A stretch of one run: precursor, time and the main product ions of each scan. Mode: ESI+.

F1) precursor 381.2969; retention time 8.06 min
381.3026 100
379.2753 15
379.2092 10
375.3010 10
363.3221 11
315.2309 32
266.2159 15
229.8942 13
226.9553 11
189.9985 12
153.1325 13
116.1215 15
112.0022 18

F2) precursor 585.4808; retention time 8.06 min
583.3824 14
583.0079 18
582.8485 15
582.3578 19
581.8524 26
569.4958 20
568.4921 31
551.5025 15
550.4952 15
550.4684 14
529.4055 16
519.3380 22
452.2103 22
451.2000 17
315.2253 100
268.2494 15
237.2244 19
109.0977 14

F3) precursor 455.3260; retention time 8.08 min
453.3446 34
429.2766 65
417.0964 41
414.4424 38
413.2614 72
411.1750 50
387.2778 49
386.2757 43
376.3654 42
375.3537 39
371.2416 100
329.2618 50
289.2353 46
231.1899 41
214.1587 50
185.8864 41
185.1463 48
118.0964 49

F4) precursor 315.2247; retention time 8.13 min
315.2276 100
313.1758 16
313.1300 11
290.9005 4
289.2700 11
285.2491 16
275.2308 18
273.2730 13
272.3295 20
272.2660 28
255.2511 12
245.2458 22
209.1920 7
96.0931 12

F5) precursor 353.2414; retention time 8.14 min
353.2456 100
351.2838 14
351.2166 5
331.3127 8
316.2335 7
315.2261 6
313.2936 7
310.1051 4
307.1436 7
288.9182 7
287.1920 8
267.2105 5
265.2588 8
253.1442 7
244.8128 8
193.2107 7
153.1645 8
131.0884 7

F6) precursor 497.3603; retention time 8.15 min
497.3589 100
495.3442 79
495.2804 27
494.3817 25
494.2956 43
462.4206 23
455.2923 19
440.3436 25
439.3236 20
430.9364 24
419.3804 31
391.0120 20
382.2849 21
381.2763 63
367.3087 25
295.9463 22
277.1427 18
158.1030 24

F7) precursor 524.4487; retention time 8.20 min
524.4529 82
510.3336 60
508.4384 62
507.4188 94
506.6624 54
494.5325 39
454.3207 63
443.3644 45
442.3545 45
441.3548 100
341.2440 41
299.0429 46
283.1810 54
280.2629 37
265.1617 54
235.2026 51
177.1114 38
133.0951 45

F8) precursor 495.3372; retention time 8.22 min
495.3382 100
493.3380 8
492.6575 7
475.4190 4
456.7631 7
453.3157 4
439.3196 7
437.3019 5
421.2820 5
419.4009 5
381.2641 5
362.8292 6
343.2247 5
289.2364 6
228.1323 4
214.1552 6
158.9550 6
105.0673 5

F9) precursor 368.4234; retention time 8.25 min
368.4254 100
351.3246 16
336.7656 10
330.2487 11
329.2476 13
323.2155 13
299.1974 22
266.8364 19
260.7142 11
253.9458 11
253.8824 7
252.8845 14
222.1268 15
116.0164 19

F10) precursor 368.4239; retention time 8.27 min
368.4240 100
366.4125 5
366.2335 11
366.1374 11
365.9860 6
357.6686 7
349.2125 11
344.8117 13
312.2746 13
304.7899 11
304.0711 4
303.3774 9
301.2250 5
292.7772 9
285.0440 11
267.7864 10
233.0249 8

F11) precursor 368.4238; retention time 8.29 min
368.4253 100
366.4054 4
364.7994 6
359.3347 4
350.3482 7
301.2043 6
285.1519 9
279.0346 10
268.2560 4
264.8862 6
191.1855 12
137.9555 6

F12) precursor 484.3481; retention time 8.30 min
482.2521 19
481.3586 22
445.3060 16
429.2864 27
371.2505 24
369.2611 24
289.2340 19
272.2037 23
243.1742 54
234.2146 16
231.1974 52
215.1568 24
214.1572 100
185.1351 79
173.1523 61
147.1699 16
118.0944 22
115.1132 39

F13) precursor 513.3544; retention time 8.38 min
513.3553 100
511.3276 38
510.3444 26
503.3605 23
481.2466 20
455.3203 24
445.3372 21
399.2562 20
397.2784 34
372.2721 20
339.2244 22
306.8956 21
298.2340 23
297.2173 59
243.1710 19
211.0989 23
168.0779 20
123.0528 23

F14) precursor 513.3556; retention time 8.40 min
513.3563 100
495.4528 21
494.5318 18
455.3302 21
397.2739 23
386.3424 18
352.2129 20
339.2184 34
312.1340 19
298.2195 20
297.2155 56
285.1952 18
266.2449 32
259.0361 19
214.1579 25
123.0454 36
116.9314 26
77.0444 19

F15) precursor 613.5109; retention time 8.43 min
610.0435 22
578.4997 16
570.3951 18
569.3214 16
529.3783 22
527.5070 18
429.9251 19
371.0987 16
338.2724 18
330.2455 52
329.2433 100
310.3191 15
280.2328 17
247.7803 18
227.0214 17
217.0719 19
167.1892 20
123.0928 17

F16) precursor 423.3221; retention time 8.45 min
423.3201 100
421.3213 54
421.2332 22
416.2279 20
380.1945 23
365.3091 22
356.2778 28
354.3420 24
352.8787 19
342.2190 27
311.0910 21
308.8974 21
283.1323 30
256.2668 32
245.1868 30
227.9520 23
216.9224 26
173.1239 29

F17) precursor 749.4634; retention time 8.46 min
749.4677 100
747.5569 9
747.5003 10
747.4573 11
746.4341 16
743.0124 11
738.4947 9
736.8946 12
635.4921 9
598.8821 17
531.8448 10
455.3437 10
336.3096 9
227.1954 11
227.1624 10
211.0271 12
199.1625 10
154.9135 9

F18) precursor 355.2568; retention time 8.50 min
355.2574 100
333.3082 6
332.3351 9
332.3061 6
331.3029 13
331.1606 7
327.2929 7
313.3306 11
297.7531 9
296.9020 7
278.1772 6
266.8200 7
265.2488 9
257.1528 7
245.0742 7
213.1891 10
179.0925 8
143.0485 7

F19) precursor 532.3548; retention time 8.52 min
532.3519 100
530.3608 7
529.8751 7
529.4930 5
529.4373 9
529.3832 5
529.3423 6
521.3625 5
492.2332 5
437.9720 6
423.2489 5
421.2408 5
395.2343 5
301.2217 6
298.3409 5
222.8571 6
171.1366 5
162.1298 6

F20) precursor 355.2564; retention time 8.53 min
355.2577 100
353.3570 8
353.3008 9
353.2661 19
332.3027 13
331.2944 11
316.9381 4
314.2933 12
313.2955 34
309.2784 11
296.2681 13
295.2904 12
279.1375 10
262.0335 9
259.2253 11
226.9432 4
113.0790 12
107.0884 22

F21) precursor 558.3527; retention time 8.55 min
555.9131 13
555.8616 16
555.3815 16
554.8673 12
535.8535 13
525.8557 14
525.3694 36
524.8603 100
524.3604 92
513.3402 13
491.2351 14
446.7536 15
287.1410 14
284.9093 13
262.2555 13
200.9467 13
158.9622 13
135.1133 12

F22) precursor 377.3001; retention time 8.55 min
377.3004 100
375.4546 16
375.2857 10
375.2502 14
373.6596 4
370.2089 12
367.9301 14
311.2061 20
308.8861 5
285.7700 8
261.8013 4
251.0455 18
243.9350 9
226.9489 9
174.0124 18
158.9898 13
138.1423 19

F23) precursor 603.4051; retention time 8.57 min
603.4023 100
601.4581 39
601.3950 12
600.4479 17
568.9031 13
554.2400 15
533.8566 17
512.3359 16
483.2052 13
465.3667 13
430.9175 21
385.2090 17
379.3874 12
364.9589 13
301.2079 14
275.7231 12
265.1420 20
158.9700 15

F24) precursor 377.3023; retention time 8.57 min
377.3038 100
375.3240 43
362.8517 53
335.1751 71
330.2488 60
306.8873 54
306.8812 71
264.9314 25
261.1837 66
235.1261 38
226.9583 43
172.8829 71
170.9830 51

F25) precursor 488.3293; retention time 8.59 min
488.3308 100
486.3505 7
485.3387 7
442.3820 9
427.8849 5
423.2495 5
376.8915 8
355.1893 5
352.8974 9
351.2057 5
288.8339 6
282.8779 9
254.1524 10
250.1513 9
226.9564 9
221.8039 5
221.1937 8
157.1760 7

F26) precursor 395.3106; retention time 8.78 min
395.3137 100
393.2952 40
393.2121 11
393.1727 20
392.3680 10
331.2740 11
329.2094 17
327.2185 14
285.9866 16
282.1992 12
262.2727 19
258.0833 15
229.8193 10
212.2290 19
207.2025 13
207.1423 15
158.9654 13
155.1071 10

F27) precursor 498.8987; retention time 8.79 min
498.8982 22
497.3572 25
463.1539 14
462.4132 12
430.9091 12
400.3049 14
399.2697 13
362.9312 51
355.2607 19
331.2197 13
313.2401 13
294.9447 11
243.1099 11
236.2359 11
228.9555 11
226.9529 100
158.9690 21
153.0049 12

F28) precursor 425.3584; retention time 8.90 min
425.3605 100
423.3420 32
422.3339 22
409.3689 14
394.1110 13
362.7035 22
357.2809 17
357.1567 18
355.2898 17
344.8817 11
344.1245 19
338.8980 15
332.6798 12
305.8923 18
288.9313 13
287.2018 14
242.8515 22
133.1058 21

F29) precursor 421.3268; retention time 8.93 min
421.3309 100
419.3875 11
419.3490 11
419.2408 12
389.2224 15
381.8560 2
378.9563 8
340.7982 6
310.0413 10
309.3618 9
291.2972 14
255.9442 16
226.9607 15
218.9196 16
218.0723 9
165.1720 13
158.9696 12

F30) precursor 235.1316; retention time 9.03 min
235.1286 100
233.1099 11
193.1579 15
193.1137 10
191.8793 26
153.0141 5

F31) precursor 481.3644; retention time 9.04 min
481.3573 67
461.4325 32
442.3062 28
441.3071 46
423.3370 29
413.2686 32
407.2821 32
397.3303 34
393.3098 34
380.3013 30
372.1766 36
366.2783 69
365.2879 100
365.2583 53
365.2289 31
345.2334 35
324.7920 29
299.1907 30

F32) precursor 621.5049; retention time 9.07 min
621.4999 100
619.5325 17
619.4851 10
619.4121 17
618.4217 11
593.7152 12
589.4939 11
580.2587 12
556.8622 13
487.4186 12
481.3737 13
429.3842 12
420.8983 11
311.3504 16
210.9239 17
164.9223 17
158.9624 12
142.9391 24

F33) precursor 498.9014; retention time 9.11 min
497.3464 19
497.2040 11
496.8535 14
441.3018 13
430.9229 22
423.0725 12
362.9284 34
299.2007 11
296.9397 15
294.9362 14
265.9591 14
228.9413 14
227.9496 24
227.1320 16
226.9850 11
226.9528 100
196.0900 19
158.9648 23

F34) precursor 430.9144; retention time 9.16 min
429.3176 14
409.3211 13
363.9293 10
334.2758 11
317.2359 13
294.9453 14
274.2445 12
273.2994 10
270.8897 10
255.1590 11
251.1153 10
228.9560 11
227.9534 24
226.9517 100
158.9657 24
154.1514 18
134.9308 8
121.0389 11

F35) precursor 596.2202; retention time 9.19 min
596.2278 50
594.2266 100
593.5103 41
593.4686 37
512.2878 30
511.2910 40
475.3408 23
473.3405 25
294.1443 26
269.1187 25
267.1114 26
231.1963 24
214.1526 24
202.0633 28
200.0615 41
199.0554 36
185.8891 24
150.0131 24

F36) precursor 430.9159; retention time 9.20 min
429.3477 11
429.3191 39
429.1613 12
428.2505 14
405.3120 10
364.0922 8
362.9212 11
360.8751 3
294.9432 11
227.9576 15
226.9522 100
226.8531 6
221.9398 15
158.9648 18
140.1850 14
108.0771 11
107.0800 8

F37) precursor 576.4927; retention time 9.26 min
576.4963 100
573.5383 8
573.4640 16
573.4281 10
573.2685 11
559.5229 11
540.3457 12
526.4961 8
503.3515 9
452.0571 10
313.2353 9
293.2062 10
258.7925 9
227.8613 9
200.0590 9
195.0906 11
167.1090 8
142.9484 16

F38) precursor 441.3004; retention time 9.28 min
441.3006 100
439.2763 13
439.1679 17
439.1345 14
438.4966 33
438.3045 14
432.0150 12
426.4813 17
426.1484 14
371.2246 17
371.1671 10
342.8224 16
327.2425 18
306.8817 14
302.2898 17
287.2356 14
252.2707 12
235.2022 8

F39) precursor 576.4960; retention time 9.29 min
576.4932 100
574.5203 11
574.4593 15
573.5040 12
573.4271 18
560.8045 11
493.9254 10
467.3851 13
443.3067 11
439.1525 10
413.2641 10
342.8629 10
306.8999 12
296.3192 13
277.1457 9
261.0117 12
210.9284 14
201.0428 10

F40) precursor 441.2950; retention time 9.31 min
441.2947 100
439.3889 11
438.2383 14
435.0609 5
406.2260 15
404.2948 14
401.2831 11
400.1675 10
387.0428 20
372.1685 7
371.1594 15
362.9272 12
207.0213 8
192.8952 15
157.1482 6
151.0118 12

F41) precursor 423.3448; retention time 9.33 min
423.3437 100
421.3386 10
421.2472 10
418.9317 6
391.1808 10
353.0986 16
353.0649 9
341.2066 9
328.8719 13
297.1181 9
293.2950 10
273.0261 9
226.9597 13
217.9316 9
117.0691 14

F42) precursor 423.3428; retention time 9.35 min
423.3461 100
421.3755 21
421.3183 19
421.2450 19
421.1794 15
409.1759 12
385.1619 12
357.8983 11
346.3360 23
342.9000 26
308.8340 12
295.9803 16
285.1852 19
226.9552 15
216.9280 13
163.0027 15
159.1180 17
144.0071 22

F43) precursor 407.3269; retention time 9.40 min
407.3264 100
405.3289 14
405.2684 14
405.1802 10
362.8291 21
360.2066 14
339.1513 17
337.0800 10
319.2029 16
299.1942 17
279.9862 16
226.9634 23
226.9419 11
226.8594 26
210.7755 14
184.8786 12
159.1332 9
158.8371 7

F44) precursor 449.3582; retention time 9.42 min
447.3475 44
447.2874 100
446.3631 56
383.8703 44
382.1992 97
362.9237 66
353.8098 54
352.8035 41
323.1584 74
261.0194 41
243.9602 54
226.9510 77
131.9672 52

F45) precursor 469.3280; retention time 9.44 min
469.3264 100
467.8035 14
467.3597 17
467.2914 20
467.2312 18
466.3625 24
427.3087 21
401.2520 15
398.2913 25
398.0887 20
360.3278 18
355.8272 21
336.9304 17
299.6765 22
226.9435 15
200.0679 24
192.8680 18

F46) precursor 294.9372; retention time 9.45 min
293.2921 18
293.1649 17
255.1210 21
226.9536 82
219.2120 24
210.0971 20
193.1362 25
158.9651 100
158.9400 16
90.9773 26
76.0554 20

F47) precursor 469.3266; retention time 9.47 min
469.3273 100
467.3758 54
467.1021 19
466.5388 19
466.4399 25
466.3325 31
455.2800 34
428.3461 20
427.1647 16
426.8809 18
400.9689 28
400.2121 21
318.8192 22
286.8214 25
226.9495 24
223.8658 23
207.2164 18
151.8718 15

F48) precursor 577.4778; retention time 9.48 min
577.4784 100
575.8601 11
575.4619 20
575.4254 12
574.4711 18
573.8559 11
564.3742 16
540.4994 11
500.9352 18
494.6695 12
430.9172 14
410.4656 11
368.1523 17
362.9153 12
305.2074 15
210.9171 16
175.0303 13
128.9552 16

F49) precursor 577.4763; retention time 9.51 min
577.4772 100
575.5154 8
575.4182 6
575.3702 9
574.6945 9
574.4893 7
574.4130 10
566.0200 6
559.0149 6
556.0355 8
525.9257 7
517.9368 7
471.7151 6
371.1518 6
369.7957 6
367.1633 5
268.2914 10
226.9505 8

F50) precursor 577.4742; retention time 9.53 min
577.4802 100
575.5120 12
575.4722 13
574.5890 10
574.4258 23
574.3821 15
565.3141 12
509.3570 13
469.3230 10
441.3097 14
395.6927 14
313.1717 13
303.2245 9
299.2658 10
298.3438 14
295.3160 9
235.0860 15
218.1283 9

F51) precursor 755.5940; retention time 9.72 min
755.6007 100
753.6454 11
753.5878 20
739.4901 11
736.8728 11
728.8341 13
726.4611 12
726.2841 12
719.4881 12
712.3735 11
687.7767 12
685.4343 26
655.3169 16
489.2135 15
344.8195 11
280.3028 11
243.9014 16
217.0924 15

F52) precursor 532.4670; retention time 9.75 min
532.4681 100
530.4722 21
530.2028 19
529.8592 32
529.3647 23
496.3443 34
495.3383 28
489.5746 18
484.7380 30
397.2076 20
395.1238 20
366.4016 20
362.9259 33
261.7374 23
226.9520 36
222.1537 28
199.9750 21
158.9651 22

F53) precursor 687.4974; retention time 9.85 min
685.5756 34
685.4360 100
682.5490 26
670.1731 27
668.7466 31
660.9616 27
619.4799 38
503.3492 27
432.9206 26
371.2431 28
341.2243 27
301.7151 26
289.2320 25
272.2030 58
243.1762 47
226.9502 33
214.1569 31
185.1421 31

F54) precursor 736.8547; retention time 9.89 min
733.6211 22
720.0591 21
719.8882 19
716.7304 19
700.4952 28
700.3499 16
699.9869 52
699.4896 77
698.9893 55
698.4838 34
634.8801 24
566.8859 34
430.9103 66
362.9267 19
294.9374 15
226.9491 100
200.9584 16
124.0884 18

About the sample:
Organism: Homo sapiens
Acquired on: maXis
Preparation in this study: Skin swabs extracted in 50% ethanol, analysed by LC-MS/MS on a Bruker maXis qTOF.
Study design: Skin swab samples were collected from 17 facial spots of one volunteer every day for 10 days to map the skin surface chemistry over time. Beauty products used by the subject were also analysed to relate skin molecules to product exposure.
Material: facial skin swab
Time: day 5
Data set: 3D molecular analysis of skin surface Time Course -man-Face. MS/MS Data
